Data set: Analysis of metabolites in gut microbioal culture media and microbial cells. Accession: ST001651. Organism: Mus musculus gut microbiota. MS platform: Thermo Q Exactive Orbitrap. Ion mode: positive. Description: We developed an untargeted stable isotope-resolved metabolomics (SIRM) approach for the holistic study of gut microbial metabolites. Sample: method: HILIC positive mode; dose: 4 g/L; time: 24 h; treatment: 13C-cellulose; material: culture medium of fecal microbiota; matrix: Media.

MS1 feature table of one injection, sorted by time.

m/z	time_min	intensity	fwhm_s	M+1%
197.1031	4.90	1.5e6	30	-
261.1584	4.90	1.1e6	13	-
120.0728	4.90	8.8e5	17	-
69.0706	4.90	6.9e5	43	-
166.0291	4.92	3.2e6	14	-
97.0764	4.92	1.2e6	14	-
263.0808	4.92	1.1e6	10	-
116.0837	4.92	1.1e6	11	-
127.0632	4.92	1.0e6	10	-
211.1074	4.92	9.9e5	10	-
164.0739	4.92	8.7e5	11	-
104.0616	4.92	6.9e5	6	-
331.1643	4.92	6.9e5	9	-
103.0545	4.94	4.4e6	11	-
120.0853	4.94	4.2e6	23	-
107.0494	4.94	3.7e6	16	11
120.0754	4.94	2.9e6	21	-
121.0781	4.94	2.6e6	24	12
207.1124	4.94	2.1e6	20	-
120.0879	4.94	1.1e6	23	-
237.0864	4.94	8.8e5	16	-
255.1444	4.94	8.4e5	11	-
612.4235	4.94	7.1e5	16	-
87.0922	4.94	6.6e5	9	-
118.0653	4.97	4.4e6	17	13
91.0540	4.97	1.6e6	9	-
77.0385	4.97	1.4e6	7	-
200.0914	4.97	1.0e6	16	-
501.2365	4.97	8.1e5	7	-
242.1495	4.97	7.5e5	13	-
113.0710	4.97	5.8e5	9	-
135.1014	4.99	1.0e6	44	-
148.0755	4.99	1.0e6	23	-
249.1226	4.99	8.1e5	14	-
144.0806	4.99	7.0e5	9	-
166.3000	4.99	6.6e5	16	-
175.1160	4.99	6.2e5	9	-
268.1326	4.99	5.7e5	14	-
114.0663	5.01	3.1e6	14	-
121.0707	5.01	1.2e6	9	-
104.0578	5.01	8.8e5	13	-
164.0703	5.01	8.5e5	23	-
121.0648	5.01	8.4e5	9	-
168.0651	5.01	5.9e5	27	-
167.0833	5.04	5.2e6	23	-
259.1283	5.04	3.5e6	19	-
190.0861	5.04	1.9e6	21	-
157.0969	5.04	1.4e6	11	-
128.1075	5.04	1.0e6	21	-
174.1129	5.06	1.5e6	27	-
91.0541	5.06	1.2e6	13	-
77.0385	5.06	1.2e6	9	-
387.0834	5.06	6.7e5	11	-
552.1622	5.06	5.7e5	14	-
170.0809	5.06	5.5e5	11	-
182.0301	5.09	7.1e5	13	-
470.2960	5.09	5.8e5	16	-
175.0534	5.11	5.6e5	14	-
302.1240	5.13	2.8e6	13	30
166.0271	5.13	1.2e6	14	-
189.0866	5.13	1.1e6	13	-
134.0269	5.13	1.1e6	20	-
665.3115	5.13	1.1e6	40	-
89.1078	5.16	5.0e6	56	-
188.0677	5.16	1.0e6	13	-
196.0843	5.16	7.3e5	11	-
140.0557	5.16	7.3e5	10	-
276.1366	5.16	6.6e5	10	-
243.1697	5.16	6.3e5	20	-
201.0867	5.16	5.7e5	9	-
507.2552	5.16	5.3e5	13	-
224.1389	5.16	5.2e5	11	-
151.1228	5.18	8.6e5	14	-
245.9739	5.18	7.7e5	10	-
136.0754	5.20	1.7e6	19	-
251.1496	5.20	1.5e6	11	-
86.0938	5.20	1.4e6	9	-
237.0977	5.20	1.3e6	13	-
151.0421	5.20	9.1e5	6	-
148.0909	5.20	8.7e5	16	-
242.1575	5.20	6.6e5	26	-
259.1646	5.20	6.3e5	10	-
230.1008	5.20	6.1e5	10	-
220.1175	5.20	5.8e5	9	-
132.2537	5.20	4.9e5	11	-
144.1017	5.23	4.0e6	16	-
167.0369	5.23	1.4e6	21	-
395.1913	5.23	1.2e6	11	-
268.1034	5.23	1.1e6	11	-
334.1322	5.23	1.1e6	17	-
186.0759	5.23	8.6e5	14	-
102.0916	5.23	6.5e5	13	-
343.2329	5.23	6.3e5	10	-
160.1330	5.23	5.0e5	23	-
119.0493	5.23	5.0e5	14	-
140.0705	5.25	2.7e6	16	8
252.0948	5.25	1.8e6	16	-
268.1397	5.25	1.6e6	14	-
285.1010	5.25	1.3e6	17	-
193.0969	5.25	7.7e5	19	-
195.0761	5.25	5.5e5	11	-
212.1389	5.25	5.5e5	23	-
303.1693	5.25	5.3e5	10	-
459.1205	5.25	4.9e5	10	-
132.1417	5.28	3.1e6	19	-
361.2067	5.28	1.2e6	14	-
229.1542	5.28	5.5e5	20	-
381.1760	5.28	4.8e5	10	-
169.0605	5.30	5.0e6	14	9
132.0603	5.30	2.8e6	10	-
160.0425	5.30	7.6e5	14	-
287.1241	5.30	5.7e5	14	-
111.0556	5.30	4.9e5	14	-
186.0870	5.32	4.4e6	14	-
196.0965	5.32	1.3e6	33	-
388.1525	5.32	1.2e6	26	-
430.1707	5.32	7.6e5	24	-
312.1657	5.32	6.6e5	9	-
370.2327	5.32	5.6e5	17	-
360.2119	5.35	1.6e6	50	-
317.1811	5.35	1.3e6	11	-
282.1191	5.35	1.0e6	10	-
112.0506	5.35	1.0e6	6	-
206.1019	5.35	5.1e5	7	-
275.1243	5.37	4.3e6	40	14
255.1332	5.37	2.5e6	26	-
152.0703	5.37	1.8e6	17	-
126.0773	5.37	1.6e6	10	-
274.0849	5.37	1.5e6	38	-
271.0739	5.37	1.4e6	31	-
239.0513	5.37	1.1e6	16	-
176.0915	5.37	1.1e6	21	-
175.1074	5.37	8.7e5	10	-
128.0818	5.37	8.5e5	13	-
160.1159	5.37	7.5e5	16	-
132.0616	5.39	5.7e6	13	-
230.0953	5.39	4.1e6	23	-
184.0826	5.39	2.8e6	23	-
235.0742	5.39	2.2e6	20	-
132.0840	5.39	2.0e6	19	-
245.1126	5.39	1.3e6	14	-
183.0761	5.39	1.2e6	31	-
232.1287	5.39	1.1e6	13	-
181.0604	5.39	9.9e5	14	-
202.1434	5.39	8.4e5	20	-
86.0882	5.39	7.0e5	20	-
215.1023	5.39	6.7e5	10	-
501.2369	5.39	6.7e5	17	-
241.0577	5.39	6.3e5	6	-
405.1967	5.39	5.3e5	30	-
180.1017	5.39	5.2e5	6	-
347.1916	5.42	5.2e6	13	18
132.0919	5.42	2.9e6	13	-
238.0791	5.42	2.0e6	14	-
156.0878	5.42	1.4e6	16	-
131.9514	5.42	1.1e6	19	-
134.0599	5.42	1.0e6	13	-
226.1181	5.42	7.3e5	21	-
523.2420	5.42	6.2e5	26	-
86.0933	5.44	2.2e6	9	-
132.2537	5.44	1.2e6	47	-
153.0656	5.44	7.3e5	14	-
254.1129	5.47	5.2e6	10	8
159.1126	5.47	4.7e6	33	-
132.0857	5.47	1.9e6	14	-
132.1180	5.47	1.8e6	13	-
132.0888	5.47	1.8e6	26	-
146.0268	5.47	1.4e6	44	-
213.0980	5.47	1.2e6	17	-
133.1102	5.47	1.0e6	11	-
75.0315	5.47	8.3e5	10	-
344.1807	5.47	7.8e5	13	-
324.1095	5.47	7.5e5	11	-
299.1133	5.47	6.9e5	10	-
86.0941	5.49	4.6e6	9	-
86.1180	5.49	2.6e6	16	-
557.3639	5.49	2.2e6	21	18
191.0481	5.49	2.0e6	24	-
164.0703	5.49	1.8e6	13	-
132.0601	5.51	5.6e6	7	-
132.0927	5.51	4.2e6	30	-
173.1283	5.51	3.3e6	51	-
210.1233	5.51	1.6e6	16	-
242.1129	5.51	1.1e6	17	-
138.1216	5.51	1.0e6	14	-
532.4335	5.51	8.5e5	16	-
86.1012	5.54	1.5e6	13	-
198.0870	5.54	1.3e6	20	-
75.0316	5.54	1.1e6	4	-
231.0978	5.54	1.1e6	7	-
224.0913	5.54	8.6e5	19	-
275.1017	5.56	3.3e6	21	-
237.1229	5.56	2.7e6	11	-
578.4393	5.56	1.7e6	23	-
287.1018	5.56	1.1e6	9	-
215.1134	5.56	8.1e5	7	-
87.0939	5.58	3.0e6	43	-
200.1641	5.58	2.5e6	19	-
355.1966	5.58	2.3e6	29	-
172.1077	5.58	1.3e6	16	-
